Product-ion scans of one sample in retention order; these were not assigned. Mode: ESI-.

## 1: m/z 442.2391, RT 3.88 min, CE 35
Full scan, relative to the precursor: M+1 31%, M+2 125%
(173.407,1.00)
(156.292,0.12)
(116.675,0.12)
(106.210,0.12)
(104.921,0.11)
(99.375,0.11)
(90.707,0.10)
(69.467,0.10)

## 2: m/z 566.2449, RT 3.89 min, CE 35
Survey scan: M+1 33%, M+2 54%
(562.651,0.07)
(435.914,0.06)
(410.097,0.07)
(254.045,0.07)
(158.975,0.92)
(132.089,0.07)
(115.920,0.43)
(100.933,1.00)
(85.107,0.06)

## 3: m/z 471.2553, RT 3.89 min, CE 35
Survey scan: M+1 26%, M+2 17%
(449.526,0.72)
(260.872,0.69)
(187.032,0.89)
(180.061,0.68)
(178.856,0.70)
(176.131,0.74)
(173.946,0.72)
(139.006,1.00)
(101.981,0.71)
(77.892,0.78)

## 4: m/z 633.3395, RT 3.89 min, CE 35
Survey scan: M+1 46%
(514.024,0.83)
(490.888,0.87)
(453.435,0.82)
(427.511,0.89)
(427.149,0.91)
(372.829,0.87)
(243.180,0.88)
(204.779,0.82)
(186.152,0.85)
(171.857,0.83)
(128.976,1.00)
(124.923,0.79)

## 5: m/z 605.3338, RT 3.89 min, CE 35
(593.509,0.17)
(158.975,0.73)
(157.991,0.12)
(120.055,0.15)
(115.920,0.37)
(103.089,0.14)
(100.933,1.00)
(79.941,0.11)

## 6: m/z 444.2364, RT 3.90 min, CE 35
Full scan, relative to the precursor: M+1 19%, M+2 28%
(311.294,0.92)
(311.220,0.96)
(167.878,1.00)
(130.911,0.96)
(123.914,0.85)

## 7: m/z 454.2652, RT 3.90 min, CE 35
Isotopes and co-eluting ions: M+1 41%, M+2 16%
(335.348,1.00)
(253.872,0.88)
(244.267,0.84)
(220.928,0.82)
(123.895,0.77)

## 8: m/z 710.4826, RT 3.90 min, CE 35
(475.578,0.89)
(427.030,0.96)
(284.282,0.84)
(232.001,1.00)
(229.060,0.97)
(165.190,0.94)
(119.138,0.83)
(95.014,0.81)

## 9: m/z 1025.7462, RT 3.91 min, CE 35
(955.599,1.00)
(916.200,0.84)
(296.144,0.71)
(291.983,0.66)
(164.816,0.52)
(123.846,0.60)
(115.090,0.52)

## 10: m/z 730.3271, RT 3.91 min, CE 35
(690.625,0.23)
(684.436,1.00)
(594.386,0.36)
(554.318,0.26)
(552.339,0.67)
(463.692,0.24)
(462.288,0.99)
(440.897,0.22)
(398.852,0.24)
(380.727,0.22)
(375.239,0.24)
(187.208,0.23)
(158.976,0.90)
(153.077,0.20)
(115.920,0.37)
(106.118,0.34)
(106.114,0.24)
(100.934,0.90)

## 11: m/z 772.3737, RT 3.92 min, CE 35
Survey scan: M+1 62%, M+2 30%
(726.475,0.47)
(594.380,0.75)
(462.285,0.57)
(361.334,0.24)
(347.335,0.22)
(305.119,0.23)
(273.133,0.23)
(195.076,0.22)
(158.975,1.00)
(152.143,0.17)
(145.156,0.20)
(115.920,0.42)
(101.862,0.13)
(100.933,0.97)
(90.937,0.15)

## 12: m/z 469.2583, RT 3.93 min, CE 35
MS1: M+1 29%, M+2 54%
(436.187,0.41)
(434.205,0.39)
(423.121,0.39)
(387.095,0.43)
(384.785,0.35)
(380.223,0.36)
(363.121,0.36)
(333.072,1.00)
(315.063,0.38)
(285.931,0.36)
(236.068,0.34)
(189.806,0.36)
(171.203,0.42)
(160.175,0.35)
(118.129,0.35)
(82.055,0.34)

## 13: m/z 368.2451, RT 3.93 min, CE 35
(356.969,0.13)
(324.091,1.00)
(296.097,0.47)
(285.805,0.09)
(268.065,0.18)
(264.033,0.10)
(224.076,0.56)
(199.044,0.22)
(156.998,0.13)

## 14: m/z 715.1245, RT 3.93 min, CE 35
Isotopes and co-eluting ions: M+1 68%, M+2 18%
(543.592,0.56)
(517.409,0.53)
(473.374,0.55)
(423.304,0.47)
(225.008,1.00)
(223.028,0.71)
(168.116,0.43)
(108.130,0.44)
(92.087,0.50)

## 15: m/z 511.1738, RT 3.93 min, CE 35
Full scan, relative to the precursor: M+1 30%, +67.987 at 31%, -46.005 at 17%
(465.168,1.00)
(417.418,0.21)
(386.816,0.24)
(374.845,0.24)
(333.071,0.94)
(315.061,0.54)
(306.918,0.31)
(260.881,0.24)
(248.825,0.22)
(238.871,0.36)
(228.014,0.28)
(225.997,0.24)
(207.819,0.20)
(201.775,0.24)
(147.941,0.21)
(102.956,0.63)
(80.033,0.23)

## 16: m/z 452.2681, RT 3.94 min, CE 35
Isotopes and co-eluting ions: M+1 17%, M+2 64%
(246.455,0.10)
(200.541,0.11)
(179.538,0.13)
(173.406,1.00)
(162.152,0.12)
(132.319,0.11)
(102.372,0.11)
(92.200,0.12)
(83.349,0.13)
(75.222,0.13)
(73.520,0.10)
(71.321,0.12)
(67.001,0.11)

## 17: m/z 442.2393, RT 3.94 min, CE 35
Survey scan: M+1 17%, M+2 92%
(372.466,0.17)
(173.411,0.51)
(173.402,1.00)
(108.041,0.15)
(91.575,0.16)
(81.561,0.16)
(73.586,0.16)

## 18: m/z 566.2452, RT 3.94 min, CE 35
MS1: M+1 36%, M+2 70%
(199.244,0.08)
(158.975,1.00)
(151.811,0.08)
(115.920,0.56)
(100.933,0.94)
(83.949,0.11)

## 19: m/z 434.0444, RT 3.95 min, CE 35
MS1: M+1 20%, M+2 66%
(434.044,1.00)
(411.484,0.25)
(252.990,0.21)
(109.133,0.21)
(67.024,0.22)

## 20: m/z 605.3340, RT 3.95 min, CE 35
(479.033,0.18)
(426.880,0.18)
(400.927,0.18)
(355.829,0.18)
(270.888,0.22)
(218.854,0.19)
(191.147,0.19)
(186.941,0.21)
(158.974,1.00)
(115.920,0.79)
(100.933,0.95)
(96.932,0.19)

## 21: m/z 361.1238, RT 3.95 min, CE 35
(354.053,0.10)
(195.083,0.10)
(154.836,0.09)
(114.889,0.10)
(61.988,1.00)

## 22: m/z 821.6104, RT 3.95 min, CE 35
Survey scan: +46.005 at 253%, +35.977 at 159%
(821.607,1.00)
(758.917,0.56)
(575.858,0.54)
(538.331,0.55)
(446.469,0.56)
(306.243,0.49)
(234.877,0.58)
(160.120,0.38)
(119.067,0.33)
(102.094,0.25)
(95.122,0.21)

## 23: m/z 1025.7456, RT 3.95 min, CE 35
(962.251,1.00)
(614.760,0.88)
(605.365,0.90)
(466.894,0.84)
(294.334,0.92)
(218.224,0.76)
(172.874,0.68)
(168.903,0.70)
(135.181,0.67)
(133.829,0.69)
(119.956,0.53)
(108.110,0.50)

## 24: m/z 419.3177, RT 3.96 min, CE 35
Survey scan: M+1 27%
(375.272,0.33)
(357.283,0.56)
(307.305,0.33)
(267.982,0.29)
(216.943,0.31)
(148.956,0.65)
(142.867,0.28)
(123.050,0.29)
(118.957,0.27)
(109.075,0.33)
(89.024,1.00)
(69.018,0.28)

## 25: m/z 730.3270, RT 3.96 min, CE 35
(684.438,0.88)
(594.385,0.75)
(552.337,1.00)
(462.287,0.75)
(205.759,0.28)
(158.976,0.87)
(115.921,0.40)
(100.934,0.92)

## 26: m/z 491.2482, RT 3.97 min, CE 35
(449.000,0.09)
(445.351,0.27)
(406.185,0.08)
(331.266,0.23)
(209.950,0.09)
(192.068,0.09)
(158.975,0.74)
(148.933,0.08)
(115.920,0.51)
(112.984,0.08)
(100.933,1.00)
(87.100,0.08)

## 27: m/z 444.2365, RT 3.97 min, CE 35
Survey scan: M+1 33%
(162.956,0.94)
(144.933,0.95)
(99.922,0.85)
(81.968,0.94)
(81.931,0.75)
(81.018,1.00)
(71.893,0.86)
(67.008,0.81)

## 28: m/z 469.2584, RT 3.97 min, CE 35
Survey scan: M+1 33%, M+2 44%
(422.028,0.48)
(358.666,0.39)
(336.953,0.47)
(333.072,1.00)
(315.061,0.48)
(195.867,0.47)
(173.063,0.40)
(138.006,0.44)
(112.985,0.83)

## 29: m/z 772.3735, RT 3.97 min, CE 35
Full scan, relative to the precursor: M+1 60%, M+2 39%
(726.474,0.33)
(594.381,0.68)
(558.801,0.20)
(525.981,0.19)
(480.058,0.19)
(462.283,0.49)
(271.860,0.18)
(258.198,0.19)
(158.974,1.00)
(125.848,0.13)
(115.920,0.55)
(104.122,0.10)
(100.933,0.58)
(92.021,0.10)

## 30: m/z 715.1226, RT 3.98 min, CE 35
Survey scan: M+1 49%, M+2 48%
(556.037,0.41)
(387.831,0.39)
(357.014,0.45)
(348.189,0.37)
(223.028,1.00)
(116.067,0.35)

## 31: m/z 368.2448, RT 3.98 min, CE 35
(324.091,1.00)
(296.096,0.50)
(268.066,0.18)
(266.013,0.16)
(224.076,0.72)
(203.903,0.14)
(202.790,0.10)
(199.044,0.33)
(183.049,0.21)
(181.228,0.11)
(146.051,0.12)
(140.051,0.11)
(124.944,0.11)

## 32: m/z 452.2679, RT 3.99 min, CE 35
(335.841,0.98)
(198.767,1.00)
(186.915,0.88)
(151.874,0.95)
(145.001,0.98)
(104.942,0.79)
(81.076,1.00)

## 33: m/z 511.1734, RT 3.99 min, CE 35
(480.022,0.23)
(465.169,0.82)
(425.020,0.23)
(362.037,0.21)
(333.072,1.00)
(302.182,0.22)
(170.944,0.31)
(147.926,0.19)
(112.985,0.38)
(102.956,0.54)
(84.957,0.19)

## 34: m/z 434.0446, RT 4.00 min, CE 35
(434.044,1.00)
(218.884,0.50)
(180.176,0.52)
(89.894,0.49)
(76.062,0.41)

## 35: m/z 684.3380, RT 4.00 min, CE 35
(681.424,0.55)
(638.414,0.75)
(506.318,1.00)
(140.051,0.46)
(112.985,0.94)

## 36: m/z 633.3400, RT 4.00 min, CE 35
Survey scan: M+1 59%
(616.804,1.00)
(311.954,0.95)
(306.208,0.95)
(273.065,0.98)
(272.816,0.86)
(92.121,0.98)

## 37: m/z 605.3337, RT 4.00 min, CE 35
(356.814,0.16)
(158.974,1.00)
(158.058,0.11)
(115.920,0.37)
(108.055,0.14)
(100.933,0.77)
(75.018,0.13)

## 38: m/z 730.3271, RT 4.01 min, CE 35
(684.436,1.00)
(679.725,0.18)
(594.380,0.27)
(552.339,0.64)
(462.288,0.78)
(329.681,0.19)
(158.976,0.86)
(149.198,0.18)
(116.070,0.16)
(115.921,0.39)
(100.933,0.37)

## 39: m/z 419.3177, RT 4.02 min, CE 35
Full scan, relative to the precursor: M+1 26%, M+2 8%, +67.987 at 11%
(376.405,0.23)
(375.275,0.35)
(357.282,0.27)
(148.955,0.30)
(144.990,0.20)
(89.024,1.00)

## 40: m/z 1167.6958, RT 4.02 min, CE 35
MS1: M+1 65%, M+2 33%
(1167.695,1.00)
(444.277,0.22)
(425.727,0.22)
(380.936,0.21)
(348.113,0.21)
(327.875,0.26)
(318.872,0.22)
(290.086,0.30)
(124.167,0.15)

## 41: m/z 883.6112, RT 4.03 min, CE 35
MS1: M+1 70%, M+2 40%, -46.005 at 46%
(639.543,0.87)
(537.706,1.00)
(491.860,0.85)
(471.939,0.82)
(345.049,0.94)
(278.816,0.83)

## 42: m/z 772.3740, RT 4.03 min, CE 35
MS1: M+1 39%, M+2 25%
(726.479,0.49)
(661.902,0.26)
(599.380,0.30)
(594.381,0.70)
(374.048,0.26)
(366.450,0.30)
(276.275,0.33)
(209.121,0.23)
(177.841,0.22)
(176.122,0.22)
(159.955,0.25)
(158.975,1.00)
(115.920,0.69)
(100.933,0.85)

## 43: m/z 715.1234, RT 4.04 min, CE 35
(531.224,0.99)
(512.626,0.79)
(436.042,0.81)
(156.094,1.00)
(131.979,0.87)

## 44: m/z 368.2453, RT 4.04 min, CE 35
(324.092,1.00)
(296.096,0.53)
(268.066,0.17)
(264.033,0.10)
(224.076,0.50)
(199.045,0.25)
(156.997,0.18)
(73.063,0.10)

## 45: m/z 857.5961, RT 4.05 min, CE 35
(760.660,0.92)
(444.186,0.88)
(337.932,0.85)
(323.933,0.80)
(316.989,0.88)
(283.926,1.00)
(170.866,0.83)
(167.063,0.69)
(166.070,0.86)
(131.963,0.59)
(107.030,0.58)

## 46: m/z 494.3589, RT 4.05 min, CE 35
(459.324,1.00)
(348.155,0.39)
(106.142,0.50)
(100.933,0.41)
(92.127,0.38)
(71.909,0.50)

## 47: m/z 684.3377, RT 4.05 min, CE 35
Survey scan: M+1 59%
(638.412,0.64)
(541.388,0.29)
(517.081,0.37)
(510.905,0.36)
(506.319,1.00)
(356.158,0.34)
(245.161,0.32)
(189.045,0.34)
(182.952,0.28)
(172.976,0.33)
(164.007,0.28)
(162.008,0.31)
(161.122,0.31)
(147.840,0.34)
(112.985,0.77)
(110.917,0.35)
(106.137,0.29)

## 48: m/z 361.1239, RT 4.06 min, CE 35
(128.892,0.08)
(106.136,0.08)
(93.030,0.08)
(89.091,0.09)
(76.044,0.08)
(61.988,1.00)

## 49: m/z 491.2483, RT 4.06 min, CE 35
(445.352,0.18)
(331.266,0.15)
(253.257,0.09)
(158.975,0.83)
(137.935,0.10)
(115.920,0.73)
(100.933,1.00)

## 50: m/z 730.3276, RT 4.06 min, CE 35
(684.437,1.00)
(657.771,0.25)
(657.702,0.31)
(641.829,0.38)
(621.240,0.31)
(594.384,0.91)
(574.305,0.26)
(552.339,0.97)
(462.287,0.94)
(335.702,0.32)
(222.173,0.27)
(158.976,0.74)
(106.140,0.36)
(100.933,0.49)

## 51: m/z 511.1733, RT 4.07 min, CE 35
(465.169,0.84)
(360.291,0.18)
(333.072,1.00)
(315.061,0.35)
(274.322,0.18)
(238.930,0.53)
(204.805,0.19)
(112.985,0.26)
(106.133,0.17)
(102.956,0.51)

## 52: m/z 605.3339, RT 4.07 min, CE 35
(455.526,0.19)
(385.865,0.21)
(344.402,0.19)
(165.038,0.18)
(158.975,0.75)
(115.920,0.37)
(112.985,0.27)
(100.933,1.00)

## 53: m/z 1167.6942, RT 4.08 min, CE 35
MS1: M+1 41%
(1167.687,1.00)
(939.381,0.50)
(501.830,0.46)
(410.265,0.48)
(339.754,0.47)
(316.350,0.49)

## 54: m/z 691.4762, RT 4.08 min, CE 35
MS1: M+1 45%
(668.101,0.13)
(645.529,1.00)
(637.631,0.12)
(627.518,0.67)
(515.573,0.12)
(505.248,0.11)
(361.315,0.13)
(312.216,0.11)
(106.147,0.12)
(92.011,0.12)

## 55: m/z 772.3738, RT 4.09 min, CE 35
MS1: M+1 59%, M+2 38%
(726.478,0.55)
(594.380,0.63)
(583.528,0.27)
(462.284,0.48)
(168.983,0.21)
(158.974,1.00)
(136.899,0.20)
(129.995,0.20)
(115.920,0.47)
(105.916,0.13)
(100.933,0.91)

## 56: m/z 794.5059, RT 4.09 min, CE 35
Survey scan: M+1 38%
(794.506,1.00)
(743.019,0.10)
(642.655,0.08)
(639.571,0.08)
(521.865,0.08)
(479.201,0.09)
(428.528,0.07)
(367.022,0.08)
(170.021,0.06)
(132.177,0.06)
(98.914,0.04)

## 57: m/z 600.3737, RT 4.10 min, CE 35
(535.667,1.00)
(501.282,0.99)
(483.123,0.96)
(440.962,0.94)
(409.964,0.89)
(210.194,0.84)
(199.791,0.84)

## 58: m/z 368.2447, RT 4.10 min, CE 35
(324.092,1.00)
(296.096,0.48)
(268.066,0.17)
(242.246,0.13)
(238.173,0.12)
(224.076,0.53)
(199.045,0.16)
(198.764,0.15)

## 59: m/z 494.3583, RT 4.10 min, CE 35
(459.324,1.00)
(229.858,0.55)
(181.849,0.57)
(112.958,0.50)
(89.987,0.57)
(87.024,0.52)

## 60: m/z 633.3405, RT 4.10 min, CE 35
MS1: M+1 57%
(360.172,1.00)
(224.257,0.90)
(110.848,0.88)
(89.897,0.88)

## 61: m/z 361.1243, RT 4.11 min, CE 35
(173.406,0.63)
(152.320,0.08)
(137.474,0.09)
(123.864,0.09)
(120.903,0.08)
(71.838,0.09)
(70.606,0.08)
(61.988,1.00)
(61.594,0.09)

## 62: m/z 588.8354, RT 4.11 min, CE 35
(542.839,0.24)
(520.847,0.27)
(479.574,0.09)
(474.852,0.13)
(452.921,0.41)
(452.860,0.27)
(402.253,0.10)
(384.934,0.20)
(384.873,0.27)
(316.946,0.51)
(316.884,0.12)
(311.192,0.09)
(263.078,0.09)
(248.959,0.27)
(239.530,0.08)
(235.848,0.08)
(216.247,0.08)
(173.406,1.00)

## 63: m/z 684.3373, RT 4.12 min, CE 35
(638.419,0.43)
(579.164,0.39)
(543.886,0.35)
(532.439,0.42)
(506.317,0.74)
(451.471,0.50)
(402.726,0.39)
(342.675,0.38)
(337.721,0.40)
(158.853,0.34)
(147.139,0.34)
(112.985,1.00)
(99.954,0.30)

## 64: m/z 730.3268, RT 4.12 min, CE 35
(684.435,1.00)
(594.387,0.55)
(552.338,0.73)
(501.004,0.20)
(462.287,0.45)
(387.433,0.27)
(320.847,0.20)
(158.975,0.46)
(158.921,0.22)
(123.859,0.22)
(115.921,0.23)
(100.933,0.38)

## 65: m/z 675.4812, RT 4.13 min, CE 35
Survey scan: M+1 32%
(216.028,0.89)
(159.858,1.00)
(106.036,0.97)
(87.117,0.89)

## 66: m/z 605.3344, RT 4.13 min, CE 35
(441.683,0.12)
(440.847,0.10)
(397.674,0.13)
(221.105,0.12)
(177.021,0.12)
(158.975,0.90)
(149.965,0.11)
(115.920,0.47)
(108.912,0.12)
(100.933,1.00)

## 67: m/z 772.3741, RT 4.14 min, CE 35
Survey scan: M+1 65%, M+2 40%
(622.767,0.27)
(594.381,0.75)
(462.282,0.41)
(158.974,1.00)
(121.986,0.17)
(121.912,0.20)
(115.920,0.32)
(109.990,0.19)
(106.091,0.18)
(100.933,0.54)

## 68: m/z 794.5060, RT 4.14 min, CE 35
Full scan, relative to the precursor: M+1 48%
(794.506,1.00)
(677.164,0.15)
(549.961,0.12)
(386.701,0.12)
(354.386,0.11)
(323.721,0.13)
(202.807,0.09)
(169.153,0.10)
(120.857,0.07)
(106.044,0.09)

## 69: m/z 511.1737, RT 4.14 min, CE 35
(491.182,0.20)
(480.032,0.19)
(465.168,0.75)
(375.651,0.17)
(337.669,0.19)
(333.072,1.00)
(317.719,0.19)
(315.062,0.17)
(271.327,0.18)
(260.882,0.23)
(238.930,0.40)
(191.121,0.19)
(165.914,0.16)
(164.820,0.18)
(158.974,0.21)
(117.991,0.17)
(102.956,0.51)
(93.894,0.16)

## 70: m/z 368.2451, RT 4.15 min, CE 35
(324.091,1.00)
(296.097,0.81)
(268.065,0.34)
(251.998,0.20)
(224.076,0.81)
(199.044,0.35)
(124.830,0.17)
(106.011,0.20)
(92.955,0.17)
(61.048,0.16)

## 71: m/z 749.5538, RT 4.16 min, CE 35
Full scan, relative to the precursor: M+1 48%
(749.555,1.00)
(641.674,0.44)
(573.811,0.46)
(422.193,0.40)
(220.905,0.38)
(144.908,0.36)
(137.026,0.29)
(95.017,0.20)

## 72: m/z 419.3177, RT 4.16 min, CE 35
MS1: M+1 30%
(387.740,0.27)
(357.281,0.46)
(345.193,0.28)
(148.956,0.34)
(89.024,1.00)
(81.920,0.23)
(70.971,0.24)

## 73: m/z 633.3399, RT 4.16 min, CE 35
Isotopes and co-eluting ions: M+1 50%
(394.198,0.61)
(330.074,0.60)
(300.928,0.71)
(273.877,0.74)
(260.233,0.58)
(213.859,0.66)
(105.991,1.00)

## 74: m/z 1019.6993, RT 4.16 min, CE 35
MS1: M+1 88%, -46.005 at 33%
(875.593,0.75)
(782.467,0.97)
(651.340,0.75)
(570.367,0.73)
(555.299,0.69)
(508.015,0.70)
(293.210,1.00)
(176.225,0.63)
(136.168,0.51)

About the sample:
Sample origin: Homo sapiens
Acquired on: Obitrap ID-X Tribrid
This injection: material: tibial bone; clinical group: deceased body donor; decomposition stage: Fresh; method: HILIC, negative ESI, metabolomics; time: 2-10 days (fresh, pre-placement)
Title: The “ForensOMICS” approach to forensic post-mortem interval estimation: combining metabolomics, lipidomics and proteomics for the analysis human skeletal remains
